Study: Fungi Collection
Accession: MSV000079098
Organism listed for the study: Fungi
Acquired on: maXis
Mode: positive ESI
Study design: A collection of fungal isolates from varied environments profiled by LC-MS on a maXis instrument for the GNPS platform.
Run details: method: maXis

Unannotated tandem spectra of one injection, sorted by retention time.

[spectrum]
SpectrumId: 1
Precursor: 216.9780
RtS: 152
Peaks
97.995; 36
98.990; 14
99.989; 4
106.999; 40
107.996; 12
108.991; 6
116.004; 64
117.003; 16
118.007; 7
125.010; 7
137.001; 79
137.999; 25
138.999; 14
140.011; 5
142.886; 4
146.006; 100
146.959; 4
147.006; 32
147.112; 4
148.004; 9
149.995; 5
155.012; 7
157.005; 5
168.968; 5
176.008; 34
177.001; 19
178.002; 8
198.969; 4

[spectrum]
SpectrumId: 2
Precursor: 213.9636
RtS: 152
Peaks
97.993; 20
98.986; 4
106.999; 30
107.994; 4
116.005; 41
117.005; 3
125.010; 5
126.006; 4
136.927; 3
137.001; 84
137.085; 4
137.996; 10
146.007; 100
147.004; 16
176.009; 32
177.003; 9

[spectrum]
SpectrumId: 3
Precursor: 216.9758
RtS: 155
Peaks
97.995; 28
99.988; 9
107.000; 43
107.998; 10
108.993; 5
116.004; 48
117.001; 7
118.000; 5
125.014; 5
126.009; 5
137.000; 63
137.998; 15
139.000; 5
145.872; 3
146.006; 100
147.005; 24
148.001; 5
176.006; 18
177.003; 5
177.997; 5
179.998; 4
216.975; 3

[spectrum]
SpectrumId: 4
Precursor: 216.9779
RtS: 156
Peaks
89.974; 7
90.987; 3
91.979; 3
97.993; 29
98.991; 8
99.986; 4
106.999; 50
107.995; 5
108.993; 12
115.954; 4
116.004; 68
117.001; 15
117.998; 6
125.008; 12
136.999; 100
137.998; 13
138.958; 4
138.997; 12
140.004; 4
146.006; 73
147.004; 19
148.004; 8
149.005; 6
157.013; 4
176.005; 18
177.003; 23
178.004; 8
178.994; 7

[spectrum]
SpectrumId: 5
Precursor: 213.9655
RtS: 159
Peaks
89.973; 3
97.994; 26
106.999; 30
107.990; 4
108.992; 4
116.004; 37
117.004; 7
125.009; 12
137.000; 84
137.995; 6
145.957; 4
146.007; 100
147.004; 12
176.007; 23
177.001; 5

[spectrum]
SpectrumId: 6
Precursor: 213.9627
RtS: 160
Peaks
97.993; 19
107.000; 31
108.000; 7
116.005; 50
117.002; 7
117.999; 6
125.010; 4
137.000; 77
138.001; 18
138.990; 5
146.007; 100
147.004; 10
176.009; 19
177.004; 4
195.076; 3

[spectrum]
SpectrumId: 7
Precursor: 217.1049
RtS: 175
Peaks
97.993; 29
98.989; 3
99.992; 7
106.998; 33
107.993; 9
108.998; 6
109.989; 3
116.003; 32
116.970; 5
117.002; 15
118.001; 3
125.009; 7
126.013; 4
127.008; 4
137.000; 100
137.995; 28
138.995; 14
140.012; 3
146.006; 86
147.004; 26
148.002; 8
155.001; 4
159.005; 3
176.009; 17
177.005; 11
177.997; 9
217.105; 7

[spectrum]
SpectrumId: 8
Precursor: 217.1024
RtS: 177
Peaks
90.981; 6
97.993; 31
98.992; 12
101.002; 5
107.000; 36
107.995; 8
108.992; 7
116.004; 58
117.005; 16
119.990; 4
125.008; 5
126.008; 5
136.998; 98
137.995; 19
138.996; 11
139.994; 5
140.984; 4
145.940; 5
146.006; 100
147.004; 24
148.005; 8
156.011; 8
157.012; 7
176.009; 29
177.002; 6
178.006; 4
198.968; 4
217.099; 14

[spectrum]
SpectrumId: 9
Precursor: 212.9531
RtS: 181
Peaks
97.995; 25
106.999; 31
107.986; 4
116.005; 61
118.006; 3
125.012; 10
137.000; 75
145.973; 3
146.006; 100
147.005; 9
176.008; 22

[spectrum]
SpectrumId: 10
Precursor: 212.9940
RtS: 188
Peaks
97.993; 24
107.001; 63
108.997; 3
116.006; 43
117.007; 4
125.010; 14
134.983; 3
137.000; 94
145.885; 3
146.007; 100
147.003; 12
150.941; 5
152.986; 4
176.009; 39

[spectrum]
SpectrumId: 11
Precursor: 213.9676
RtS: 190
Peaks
89.971; 4
97.995; 11
98.991; 4
99.990; 5
106.999; 44
108.996; 3
116.005; 41
125.012; 18
136.872; 5
136.925; 3
137.000; 100
137.082; 6
137.995; 8
138.998; 5
146.007; 73
147.000; 9
148.007; 3
176.009; 34
177.008; 7

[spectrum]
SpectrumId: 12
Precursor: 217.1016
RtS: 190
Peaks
90.985; 9
97.992; 28
98.995; 4
99.989; 8
100.982; 4
106.998; 36
107.998; 11
108.995; 7
116.005; 44
117.002; 6
117.996; 4
122.989; 4
125.011; 7
126.016; 11
137.000; 100
137.997; 22
138.999; 4
140.014; 7
140.999; 5
146.007; 100
147.004; 18
148.004; 7
156.972; 5
174.984; 3
176.007; 23
177.003; 18
178.002; 8
217.101; 7

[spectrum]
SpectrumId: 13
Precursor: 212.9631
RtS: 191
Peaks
90.983; 3
92.036; 3
97.993; 20
98.984; 4
107.001; 22
108.996; 3
116.004; 46
116.992; 3
125.013; 7
137.001; 71
137.996; 4
146.007; 100
147.005; 6
155.009; 4
176.008; 40

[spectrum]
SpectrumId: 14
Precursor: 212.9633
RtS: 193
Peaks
97.993; 27
106.998; 34
107.994; 3
116.004; 38
125.014; 10
137.001; 80
146.008; 100
176.006; 21

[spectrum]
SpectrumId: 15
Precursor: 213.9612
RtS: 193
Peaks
90.981; 3
97.992; 16
99.989; 3
106.999; 26
107.991; 6
108.986; 5
116.006; 46
116.999; 7
125.010; 10
126.012; 6
136.900; 3
137.001; 77
137.996; 14
146.006; 100
147.006; 11
176.008; 33
177.003; 6

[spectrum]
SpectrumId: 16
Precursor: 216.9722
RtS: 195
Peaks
97.993; 19
98.989; 10
99.991; 4
106.997; 36
107.999; 4
108.991; 11
116.003; 49
117.004; 19
117.996; 5
125.009; 5
126.010; 4
134.973; 6
136.999; 83
137.997; 35
138.995; 12
140.987; 6
142.965; 6
145.884; 6
146.005; 100
147.004; 37
148.001; 8
155.009; 6
156.961; 6
157.012; 4
159.001; 6
176.005; 23
177.004; 18
178.002; 11

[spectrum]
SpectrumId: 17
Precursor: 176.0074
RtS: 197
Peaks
90.985; 4
97.994; 46
98.990; 9
99.987; 4
101.000; 4
106.999; 69
107.996; 9
108.991; 6
116.005; 100
117.002; 9
118.001; 4
125.011; 8
126.011; 4
127.014; 3
137.000; 39
137.996; 8
138.996; 6
146.007; 53
147.004; 11

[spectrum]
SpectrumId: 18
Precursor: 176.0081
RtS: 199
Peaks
90.984; 4
97.994; 78
98.989; 5
99.990; 3
106.999; 100
107.996; 8
108.992; 5
116.005; 98
117.003; 11
118.005; 3
125.010; 8
137.000; 71
137.998; 25
138.951; 3
138.999; 3
146.007; 85
147.004; 12
147.999; 7
155.009; 3

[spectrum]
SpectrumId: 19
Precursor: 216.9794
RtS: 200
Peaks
97.995; 26
98.991; 17
101.985; 8
106.999; 47
107.998; 22
108.994; 10
116.005; 72
117.002; 15
117.999; 4
125.009; 13
126.009; 7
137.000; 93
138.002; 18
138.994; 11
140.010; 6
140.998; 6
146.007; 100
147.004; 31
147.085; 4
147.996; 18
148.025; 6
149.010; 5
159.005; 4
159.039; 5
176.008; 32
177.011; 21
177.991; 4

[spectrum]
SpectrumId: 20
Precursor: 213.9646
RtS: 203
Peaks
97.993; 13
98.995; 4
107.000; 44
107.994; 6
108.986; 4
116.004; 41
116.995; 6
117.997; 3
125.012; 4
136.999; 90
137.999; 16
138.988; 3
146.007; 100
147.004; 13
155.017; 4
176.007; 25
176.996; 7

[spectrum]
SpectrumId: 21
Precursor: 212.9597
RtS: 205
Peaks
97.992; 12
99.985; 5
106.999; 43
107.996; 4
115.967; 6
116.004; 27
124.973; 9
125.012; 12
134.972; 4
137.001; 100
137.991; 5
146.006; 93
147.003; 12
155.009; 8
176.009; 28
177.004; 5
211.148; 7

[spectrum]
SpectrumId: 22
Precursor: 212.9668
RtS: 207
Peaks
97.957; 5
97.994; 36
98.983; 6
106.999; 37
116.005; 49
124.975; 4
125.016; 11
134.966; 6
136.925; 6
137.000; 100
138.007; 9
146.007; 86
146.988; 7
147.008; 5
155.008; 5
176.007; 31
177.015; 5
195.104; 6

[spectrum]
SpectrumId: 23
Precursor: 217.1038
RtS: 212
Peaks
97.996; 35
98.992; 14
99.991; 9
106.963; 5
106.998; 55
108.986; 4
116.005; 43
117.004; 17
117.999; 5
125.004; 14
126.009; 10
136.997; 84
137.999; 43
139.000; 8
140.006; 5
146.006; 100
147.003; 18
147.998; 13
157.003; 4
159.003; 5
176.007; 28
177.001; 9
178.003; 5
217.104; 11

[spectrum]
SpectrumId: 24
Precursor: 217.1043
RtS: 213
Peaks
90.989; 6
97.995; 32
98.976; 5
98.995; 7
106.999; 73
107.995; 7
108.989; 7
116.004; 45
117.003; 13
118.002; 6
125.007; 7
136.999; 100
137.999; 18
138.996; 18
139.050; 7
139.996; 5
143.992; 6
146.005; 78
147.006; 30
147.046; 6
147.997; 5
149.003; 6
156.973; 10
176.009; 27
177.006; 21
178.006; 5
217.102; 22

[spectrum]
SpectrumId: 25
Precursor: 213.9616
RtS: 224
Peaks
89.974; 4
90.983; 4
97.993; 18
98.988; 7
99.990; 4
106.997; 32
107.989; 10
116.003; 62
117.001; 8
125.007; 3
136.962; 4
136.999; 100
137.999; 11
138.989; 3
145.966; 7
146.005; 87
147.002; 24
155.011; 4
156.958; 5
176.009; 30
177.013; 4

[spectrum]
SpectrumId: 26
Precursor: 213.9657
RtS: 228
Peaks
89.980; 3
90.987; 6
97.994; 16
98.982; 4
99.991; 3
106.999; 39
108.001; 3
108.994; 3
115.976; 4
116.007; 51
117.003; 4
125.006; 16
135.940; 3
137.000; 99
137.997; 9
145.954; 3
146.005; 100
147.008; 13
176.008; 24
177.005; 6

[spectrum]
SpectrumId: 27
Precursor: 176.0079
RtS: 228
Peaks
90.979; 8
97.994; 42
98.987; 6
99.988; 7
101.002; 3
106.999; 83
107.996; 13
108.994; 8
116.005; 100
117.003; 11
118.001; 3
125.009; 16
137.001; 72
138.000; 8
138.996; 4
146.007; 79
147.005; 11
148.003; 4

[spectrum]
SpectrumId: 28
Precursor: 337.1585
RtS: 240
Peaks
97.993; 22
101.947; 11
106.996; 19
116.005; 38
137.001; 84
137.994; 15
146.007; 100
147.005; 43
151.965; 23
152.944; 26
153.964; 16
169.976; 31
171.972; 26
176.010; 36
179.968; 23
193.986; 12
210.000; 14
223.991; 18
228.999; 56
229.994; 34
230.960; 14
232.960; 13
238.001; 11
259.000; 85
259.998; 97
260.998; 17
270.010; 41
288.022; 22

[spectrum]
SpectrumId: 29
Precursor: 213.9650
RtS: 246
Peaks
77.001; 5
90.987; 7
97.994; 31
99.986; 6
107.000; 72
107.984; 7
108.002; 7
108.984; 3
116.004; 58
117.007; 7
125.009; 9
126.009; 4
136.906; 4
137.001; 97
137.053; 5
138.000; 17
139.000; 4
145.970; 4
146.007; 100
146.944; 3
147.006; 23
148.001; 4
154.998; 4
176.008; 24
177.004; 7

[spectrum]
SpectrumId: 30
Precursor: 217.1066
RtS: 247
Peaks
81.060; 5
89.973; 7
97.994; 15
98.993; 5
99.992; 5
106.998; 38
109.000; 11
116.005; 33
117.004; 15
118.003; 3
120.986; 4
125.010; 8
125.970; 6
137.002; 93
137.999; 26
138.999; 11
140.983; 10
141.002; 7
146.007; 100
147.004; 25
147.998; 4
159.004; 7
176.009; 34
177.009; 6
178.005; 4

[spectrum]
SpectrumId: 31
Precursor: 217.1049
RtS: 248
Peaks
90.986; 12
97.994; 27
98.989; 5
99.985; 5
102.950; 4
106.999; 49
107.998; 5
108.994; 9
116.004; 45
117.004; 14
118.000; 7
125.011; 21
137.000; 100
137.999; 26
138.947; 6
138.996; 5
140.013; 8
145.959; 4
146.008; 96
146.056; 4
147.007; 21
147.999; 20
150.006; 4
155.016; 4
176.007; 58
177.006; 16
178.000; 4
217.102; 5

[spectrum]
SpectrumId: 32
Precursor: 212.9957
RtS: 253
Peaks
97.994; 32
98.984; 6
106.999; 35
108.002; 6
108.988; 3
116.004; 56
117.007; 3
125.011; 5
134.984; 4
136.914; 3
136.999; 76
137.997; 9
146.006; 100
147.007; 7
155.015; 5
163.028; 4
176.007; 38

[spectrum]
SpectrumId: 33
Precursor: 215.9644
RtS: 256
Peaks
97.993; 26
99.981; 7
107.000; 35
107.995; 5
109.000; 3
116.006; 55
117.001; 7
125.009; 16
129.989; 4
136.957; 4
137.001; 100
137.069; 5
137.999; 24
138.992; 6
140.002; 4
146.007; 75
147.004; 24
148.005; 10
176.010; 34
177.004; 13

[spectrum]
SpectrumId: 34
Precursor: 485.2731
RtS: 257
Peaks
319.229; 58
322.922; 62
413.271; 95
414.241; 59
449.283; 56
466.331; 56
470.263; 100
482.850; 84

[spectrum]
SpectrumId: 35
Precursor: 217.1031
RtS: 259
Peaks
90.984; 4
97.993; 30
98.986; 7
106.997; 38
107.996; 12
108.994; 8
109.990; 5
116.005; 42
117.003; 10
118.002; 4
118.985; 5
125.013; 9
125.978; 4
129.984; 4
137.000; 93
138.000; 19
138.995; 12
140.988; 6
146.005; 100
147.004; 31
148.004; 12
157.018; 4
168.953; 4
170.118; 5
176.007; 34
177.008; 12
178.003; 4
217.101; 10

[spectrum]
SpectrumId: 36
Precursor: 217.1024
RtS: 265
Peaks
90.983; 7
97.996; 45
98.984; 4
99.984; 3
106.997; 39
107.997; 7
108.995; 7
109.992; 4
116.005; 46
116.998; 6
125.008; 9
129.989; 3
136.999; 57
137.093; 3
137.998; 9
138.995; 9
140.009; 3
140.997; 9
145.923; 3
146.007; 100
147.004; 36
148.004; 15
176.007; 18
177.003; 10
178.005; 8
178.998; 5

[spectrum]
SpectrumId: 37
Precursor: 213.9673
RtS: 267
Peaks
97.995; 11
106.998; 39
108.996; 4
116.004; 46
116.991; 5
125.009; 4
136.999; 72
137.998; 12
146.006; 100
147.006; 14
176.005; 16
177.007; 11

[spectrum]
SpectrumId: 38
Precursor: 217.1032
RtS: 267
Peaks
90.987; 4
97.993; 21
98.992; 5
99.988; 4
106.999; 44
107.994; 11
108.998; 7
110.014; 5
116.004; 68
117.005; 12
118.942; 3
122.985; 4
125.011; 13
137.000; 100
137.936; 4
137.998; 17
138.999; 4
140.008; 5
140.990; 4
146.004; 99
147.005; 31
148.005; 12
158.953; 4
159.009; 5
176.010; 28
177.001; 12
179.003; 4
217.106; 10

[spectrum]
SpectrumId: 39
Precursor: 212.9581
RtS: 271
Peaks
97.994; 24
98.985; 8
106.999; 38
107.989; 7
108.997; 4
116.004; 56
117.010; 4
125.007; 9
125.984; 3
136.949; 4
136.999; 86
138.002; 8
146.006; 100
147.004; 6
155.015; 7
176.006; 39

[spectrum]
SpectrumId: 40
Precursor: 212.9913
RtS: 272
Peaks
97.994; 9
106.998; 23
107.991; 4
116.003; 27
125.010; 5
136.938; 4
136.999; 56
138.003; 4
146.006; 100
147.005; 5
176.004; 30

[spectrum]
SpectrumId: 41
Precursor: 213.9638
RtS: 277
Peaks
97.993; 14
106.999; 28
107.999; 5
108.997; 3
116.005; 39
117.003; 5
125.011; 13
136.940; 4
137.000; 87
137.997; 9
138.993; 6
146.006; 100
147.005; 14
176.008; 32
177.003; 10

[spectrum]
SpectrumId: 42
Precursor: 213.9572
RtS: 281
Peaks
97.996; 25
99.980; 5
106.998; 24
107.990; 5
116.005; 52
125.008; 9
137.000; 85
137.999; 15
146.006; 100
147.004; 15
155.000; 5
176.005; 28
177.004; 8

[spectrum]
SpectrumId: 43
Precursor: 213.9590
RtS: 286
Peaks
97.995; 39
98.987; 5
106.998; 43
108.000; 8
108.994; 9
115.869; 4
116.003; 64
117.002; 4
118.003; 5
125.013; 6
134.980; 4
136.999; 79
137.994; 13
138.985; 3
145.969; 5
146.006; 100
147.002; 16
155.003; 6
176.007; 23
177.002; 6

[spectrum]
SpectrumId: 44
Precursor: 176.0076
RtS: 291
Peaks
89.980; 3
97.994; 67
98.992; 11
99.991; 5
101.003; 7
107.000; 100
107.996; 11
108.991; 5
116.005; 98
117.003; 11
118.001; 3
125.011; 21
126.005; 5
129.997; 3
137.000; 59
137.998; 12
138.995; 5
146.006; 66
147.002; 8

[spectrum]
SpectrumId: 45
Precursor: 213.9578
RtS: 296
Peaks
97.994; 49
98.982; 3
106.999; 37
107.988; 4
116.003; 29
116.992; 8
125.007; 7
137.001; 77
137.031; 3
137.998; 28
138.982; 5
146.006; 100
147.003; 21
176.007; 37

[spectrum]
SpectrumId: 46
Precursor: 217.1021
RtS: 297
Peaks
97.992; 44
98.987; 6
99.986; 10
106.998; 63
107.994; 7
108.991; 6
109.988; 5
116.005; 79
117.000; 13
117.998; 6
125.013; 16
136.999; 86
137.995; 25
138.994; 14
139.092; 5
140.002; 6
146.007; 100
147.003; 34
148.005; 11
149.003; 5
150.950; 5
155.003; 5
157.014; 6
176.005; 39
177.007; 10
200.993; 5

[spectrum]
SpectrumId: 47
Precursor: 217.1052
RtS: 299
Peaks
90.979; 8
97.996; 26
98.993; 9
106.999; 45
107.999; 14
116.004; 46
116.998; 12
125.006; 15
126.001; 4
136.933; 4
137.001; 84
137.999; 25
139.000; 11
139.980; 4
139.996; 9
146.007; 100
147.006; 21
148.002; 9
150.009; 4
151.033; 5
158.957; 3
159.006; 4
176.009; 49
177.010; 19
177.995; 8
217.108; 16

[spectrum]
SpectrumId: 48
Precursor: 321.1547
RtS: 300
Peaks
134.977; 3
162.973; 100
163.976; 5
164.969; 18
166.966; 10
180.985; 38
181.984; 8
182.983; 11
184.981; 5
196.924; 5
240.989; 43
241.978; 6
241.995; 4
242.985; 8
244.969; 6

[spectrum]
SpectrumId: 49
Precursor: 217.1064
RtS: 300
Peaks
97.992; 16
98.983; 5
99.990; 9
107.000; 37
107.998; 10
108.996; 8
116.004; 43
116.981; 5
118.004; 5
125.013; 10
134.968; 5
137.001; 100
137.038; 5
137.998; 38
138.962; 6
139.003; 5
140.008; 5
140.992; 7
146.006; 79
147.004; 29
155.005; 5
176.009; 21
176.999; 13
200.998; 11

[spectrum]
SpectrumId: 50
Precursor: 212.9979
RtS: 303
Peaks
97.993; 33
99.987; 6
107.000; 23
108.994; 8
116.003; 46
117.993; 4
125.011; 14
137.001; 100
137.995; 4
146.005; 95
147.005; 14
148.046; 7
155.010; 4
172.969; 5
176.009; 33
177.014; 4

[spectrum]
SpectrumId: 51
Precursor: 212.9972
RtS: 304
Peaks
90.981; 8
97.993; 15
106.963; 4
106.999; 47
107.987; 7
115.965; 5
116.005; 45
125.005; 8
127.006; 5
136.999; 66
137.999; 10
146.007; 100
176.008; 21
176.988; 4
